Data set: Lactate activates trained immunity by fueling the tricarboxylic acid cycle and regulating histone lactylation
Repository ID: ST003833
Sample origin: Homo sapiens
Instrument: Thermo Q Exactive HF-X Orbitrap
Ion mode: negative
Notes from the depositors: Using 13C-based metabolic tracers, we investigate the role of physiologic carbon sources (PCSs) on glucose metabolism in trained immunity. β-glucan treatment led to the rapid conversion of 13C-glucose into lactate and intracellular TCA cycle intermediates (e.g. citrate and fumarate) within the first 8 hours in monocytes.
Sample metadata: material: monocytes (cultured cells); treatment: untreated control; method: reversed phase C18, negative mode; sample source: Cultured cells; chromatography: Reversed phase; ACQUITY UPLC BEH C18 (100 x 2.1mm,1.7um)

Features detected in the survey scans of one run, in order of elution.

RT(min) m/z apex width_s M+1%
4.54 138.988 3.2e4 5 -
4.54 102.056 8.8e3 148 -
4.55 135.046 4.3e4 3 8
4.56 94.981 4.5e4 2 -
4.56 88.041 5.6e4 1 -
4.56 91.004 4.6e3 9 -
4.57 134.062 5.2e3 3 -
4.57 143.072 1.6e4 4 7
4.57 151.062 5.0e3 6 -
4.58 140.987 2.2e4 6 -
4.58 145.015 4.6e3 89 -
4.59 145.051 1.4e4 7 -
4.60 94.981 4.5e4 3 -
4.60 133.015 2.2e4 72 -
4.60 112.052 1.0e5 3 -
4.60 88.041 5.5e4 3 -
4.60 108.997 2.8e4 3 -
4.60 129.020 1.4e4 21 -
4.60 111.009 5.3e3 49 -
4.61 122.025 5.0e4 9 -
4.61 130.088 4.9e4 20 -
4.61 101.025 3.9e4 5 -
4.61 116.072 3.8e4 3 -
4.61 130.051 2.0e4 26 -
4.61 85.030 6.8e3 97 -
4.61 75.009 1.0e5 4 -
4.61 140.987 2.0e4 3 -
4.61 144.965 5.5e3 13 -
4.61 151.062 5.0e3 3 -
4.63 138.988 3.7e4 4 -
4.63 117.020 2.1e4 28 -
4.63 110.976 3.3e4 5 -
4.63 135.032 4.9e3 6 -
4.64 108.997 3.2e4 5 -
4.64 102.957 2.8e4 2 -
4.66 94.981 4.5e4 4 -
4.66 124.041 4.2e4 6 -
4.67 138.988 3.3e4 3 -
4.67 117.020 2.3e4 2 6
4.67 140.987 1.8e4 2 -
4.67 147.030 1.1e4 15 -
4.71 101.025 3.9e4 6 -
4.71 96.960 2.0e4 7 -
4.71 90.028 1.9e4 3 -
4.71 147.030 9.4e3 2 -
4.71 75.009 9.7e4 3 -
4.71 88.041 5.6e4 3 -
4.71 110.976 3.4e4 2 -
4.71 102.957 3.1e4 2 -
4.71 116.036 2.5e4 3 -
4.71 158.979 2.3e4 183 -
4.71 126.905 1.6e4 54 -
4.71 128.960 7.4e3 54 -
4.71 135.032 5.1e3 3 -
4.72 151.062 6.6e3 8 -
4.72 91.004 4.5e3 2 -
4.72 116.072 3.4e4 1 -
4.72 117.020 2.1e4 8 -
4.72 145.051 1.4e4 4 -
4.73 75.009 9.8e4 2 -
4.73 122.025 5.1e4 13 -
4.73 71.014 1.3e4 12 -
4.73 130.984 9.3e3 119 -
4.74 124.041 4.4e4 3 -
4.74 116.072 3.4e4 3 -
4.74 140.987 1.8e4 2 -
4.74 110.976 3.6e4 3 -
4.75 108.997 2.8e4 6 -
4.76 94.981 4.2e4 4 -
4.76 126.031 2.9e4 4 -
4.77 124.041 4.4e4 4 -
4.77 143.108 6.3e3 3 -
4.78 88.041 6.0e4 3 -
4.79 75.009 1.0e5 4 -
4.79 138.988 3.5e4 7 -
4.79 96.970 3.6e4 10 -
4.79 119.035 2.9e4 1 -
4.79 91.004 4.5e3 4 -
4.80 101.025 3.5e4 3 -
4.80 151.062 5.9e3 3 -
4.81 116.072 3.5e4 4 -
4.81 145.051 1.3e4 4 -
4.82 94.981 4.4e4 4 -
4.83 126.031 3.0e4 6 -
4.83 110.976 3.9e4 5 -
4.83 129.976 2.4e4 32 -
4.83 134.048 2.2e4 26 -
4.83 151.062 5.2e3 2 -
4.84 88.041 5.9e4 3 -
4.84 108.997 2.6e4 1 -
4.84 124.041 4.6e4 5 -
4.84 102.957 3.6e4 9 -
4.84 138.988 3.4e4 5 -
4.84 87.009 2.5e4 50 -
4.84 140.987 1.8e4 1 -
4.85 130.088 4.5e4 9 -
4.85 116.072 3.4e4 1 7
4.85 131.035 1.6e4 237 -
4.85 94.981 4.2e4 4 -
4.86 102.949 3.2e4 3 3
